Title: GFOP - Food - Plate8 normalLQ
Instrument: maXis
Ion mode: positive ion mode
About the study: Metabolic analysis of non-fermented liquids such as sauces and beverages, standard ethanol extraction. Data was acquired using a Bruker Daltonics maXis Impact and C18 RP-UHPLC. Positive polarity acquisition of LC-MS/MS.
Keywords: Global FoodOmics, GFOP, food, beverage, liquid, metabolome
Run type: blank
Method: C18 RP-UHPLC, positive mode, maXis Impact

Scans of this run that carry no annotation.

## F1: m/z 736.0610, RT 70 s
644.009 ... 10000; 622.028 ... 3704; 645.016 ... 1683; 149.012 ... 1473; 377.022 ... 1428; 115.037 ... 874; 131.003 ... 803; 623.028 ... 434; 602.026 ... 401; 167.023 ... 343; 646.007 ... 314; 378.011 ... 262

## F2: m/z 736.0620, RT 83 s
644.011 ... 10000; 622.031 ... 2756; 377.016 ... 1414; 149.013 ... 1266; 645.010 ... 1052; 115.037 ... 727; 131.002 ... 663; 623.036 ... 660; 167.020 ... 385; 602.024 ... 359; 386.019 ... 278

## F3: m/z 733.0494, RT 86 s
644.009 ... 10000; 622.029 ... 5396; 149.012 ... 2054; 377.017 ... 1903; 645.021 ... 1202; 115.037 ... 1087; 131.000 ... 1077; 167.022 ... 737; 602.032 ... 565; 386.026 ... 559; 623.036 ... 523; 166.999 ... 397

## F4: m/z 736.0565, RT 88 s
644.012 ... 10000; 622.027 ... 3779; 645.014 ... 1277; 149.014 ... 1255; 377.019 ... 970; 115.038 ... 820; 131.001 ... 766; 167.021 ... 568; 602.019 ... 524; 386.027 ... 287; 623.020 ... 262; 393.310 ... 246

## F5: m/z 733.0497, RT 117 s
644.012 ... 10000; 622.026 ... 4150; 377.018 ... 2756; 149.013 ... 1534; 645.015 ... 1169; 167.025 ... 843; 131.004 ... 745; 602.035 ... 682; 623.029 ... 555; 641.007 ... 531; 115.037 ... 472; 441.313 ... 424

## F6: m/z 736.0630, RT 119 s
644.011 ... 10000; 622.028 ... 3997; 149.012 ... 1537; 645.014 ... 1340; 377.014 ... 1197; 131.001 ... 822; 623.025 ... 787; 115.035 ... 602; 167.023 ... 440; 602.031 ... 386; 646.013 ... 332; 397.036 ... 305

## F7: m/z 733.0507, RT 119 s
644.011 ... 10000; 622.030 ... 2849; 377.013 ... 1836; 149.014 ... 1486; 115.039 ... 1406; 645.022 ... 1000; 623.032 ... 494; 131.005 ... 490; 386.020 ... 486; 641.514 ... 342; 393.316 ... 321

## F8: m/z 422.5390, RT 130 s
131.001 ... 10000; 149.022 ... 8501; 167.024 ... 6260; 289.949 ... 1755

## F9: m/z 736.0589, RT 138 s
644.011 ... 10000; 622.030 ... 3833; 645.007 ... 1700; 149.013 ... 1299; 131.003 ... 906; 167.024 ... 790; 377.017 ... 786; 623.039 ... 738; 115.035 ... 522; 602.031 ... 479

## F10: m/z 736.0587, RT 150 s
644.010 ... 10000; 622.026 ... 3862; 645.012 ... 1975; 115.037 ... 1777; 149.013 ... 1595; 377.013 ... 1470; 131.002 ... 1458; 167.024 ... 557; 623.035 ... 482; 386.019 ... 383; 602.014 ... 324

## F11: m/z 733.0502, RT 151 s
644.011 ... 10000; 622.029 ... 4448; 377.018 ... 1587; 149.011 ... 1545; 115.039 ... 1317; 623.030 ... 1090; 602.025 ... 797; 645.015 ... 773; 131.002 ... 731; 386.020 ... 479

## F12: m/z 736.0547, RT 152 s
644.009 ... 10000; 622.027 ... 2399; 645.013 ... 1637; 377.019 ... 806; 115.037 ... 761; 131.003 ... 640; 149.014 ... 634; 623.032 ... 355; 167.023 ... 270; 386.023 ... 261; 643.918 ... 252

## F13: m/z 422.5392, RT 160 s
149.014 ... 10000; 131.003 ... 6382; 167.022 ... 3132; 119.005 ... 1418

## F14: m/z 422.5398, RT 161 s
131.002 ... 10000; 149.012 ... 8652; 167.023 ... 7334; 376.512 ... 3420; 308.493 ... 3289; 337.500 ... 2896; 307.490 ... 2532

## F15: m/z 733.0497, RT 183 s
644.010 ... 10000; 622.032 ... 5337; 149.012 ... 2499; 377.016 ... 2133; 131.002 ... 1531; 115.037 ... 1396; 167.024 ... 1242; 645.006 ... 948; 623.029 ... 857; 602.015 ... 597; 393.301 ... 482; 679.656 ... 399; 397.029 ... 376

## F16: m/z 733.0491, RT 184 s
644.011 ... 10000; 622.031 ... 4109; 377.014 ... 2100; 149.011 ... 1229; 645.011 ... 1201; 602.030 ... 945; 131.002 ... 936; 115.036 ... 847; 167.024 ... 723; 397.028 ... 529; 641.005 ... 511

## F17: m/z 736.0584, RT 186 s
644.011 ... 10000; 622.029 ... 4622; 645.018 ... 2008; 377.019 ... 1855; 149.012 ... 1650; 131.000 ... 977; 115.034 ... 867; 167.023 ... 669; 623.031 ... 640; 602.016 ... 488

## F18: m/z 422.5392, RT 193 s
149.014 ... 10000; 131.002 ... 9629; 167.022 ... 4319; 150.020 ... 2690

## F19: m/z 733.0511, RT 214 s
644.013 ... 10000; 622.028 ... 4407; 149.012 ... 2090; 377.019 ... 1697; 645.009 ... 1381; 131.001 ... 1351; 167.021 ... 1241; 623.033 ... 1107; 115.037 ... 1055; 602.026 ... 776; 376.452 ... 374

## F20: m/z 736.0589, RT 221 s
644.013 ... 10000; 622.027 ... 4365; 131.004 ... 1600; 377.017 ... 1547; 149.011 ... 1138; 645.010 ... 1096; 115.039 ... 846; 623.033 ... 671; 602.034 ... 409; 386.026 ... 367; 167.023 ... 346

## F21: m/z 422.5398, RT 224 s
149.015 ... 10000; 131.002 ... 8218; 167.025 ... 7749; 150.025 ... 2377; 98.978 ... 2030

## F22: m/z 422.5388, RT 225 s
149.014 ... 10000; 131.003 ... 8618; 167.023 ... 4971; 393.979 ... 2749; 150.021 ... 2086

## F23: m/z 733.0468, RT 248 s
644.010 ... 10000; 622.029 ... 4304; 149.013 ... 2493; 377.015 ... 2278; 131.001 ... 1825; 167.023 ... 1451; 386.031 ... 723; 623.025 ... 704; 602.024 ... 698; 645.016 ... 692; 643.932 ... 600; 115.036 ... 539

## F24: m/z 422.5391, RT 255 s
131.001 ... 10000; 149.015 ... 9707; 167.024 ... 2062; 112.994 ... 1770; 415.972 ... 1713; 393.978 ... 1635

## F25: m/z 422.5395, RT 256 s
149.015 ... 10000; 131.003 ... 9780; 167.023 ... 5469; 331.948 ... 2375

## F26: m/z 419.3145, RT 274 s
149.022 ... 10000; 131.002 ... 3538; 167.023 ... 2217; 376.515 ... 1215

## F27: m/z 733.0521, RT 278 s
644.011 ... 10000; 622.032 ... 3699; 377.021 ... 1737; 115.034 ... 1433; 131.002 ... 1404; 149.011 ... 1222; 645.022 ... 770; 167.023 ... 662; 386.022 ... 613; 602.022 ... 613; 623.042 ... 496

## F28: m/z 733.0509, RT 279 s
644.010 ... 10000; 622.029 ... 5161; 149.014 ... 2484; 377.017 ... 2230; 115.036 ... 1636; 131.002 ... 1597; 623.031 ... 1304; 645.012 ... 1266; 386.026 ... 1057; 602.028 ... 795; 167.023 ... 748

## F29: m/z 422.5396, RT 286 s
149.013 ... 10000; 131.003 ... 3965; 167.023 ... 1978; 413.979 ... 1058; 116.990 ... 885

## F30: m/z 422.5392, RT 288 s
149.012 ... 10000; 131.003 ... 7573; 167.023 ... 5127; 393.965 ... 2446; 413.980 ... 2268; 151.014 ... 1953; 166.979 ... 1578
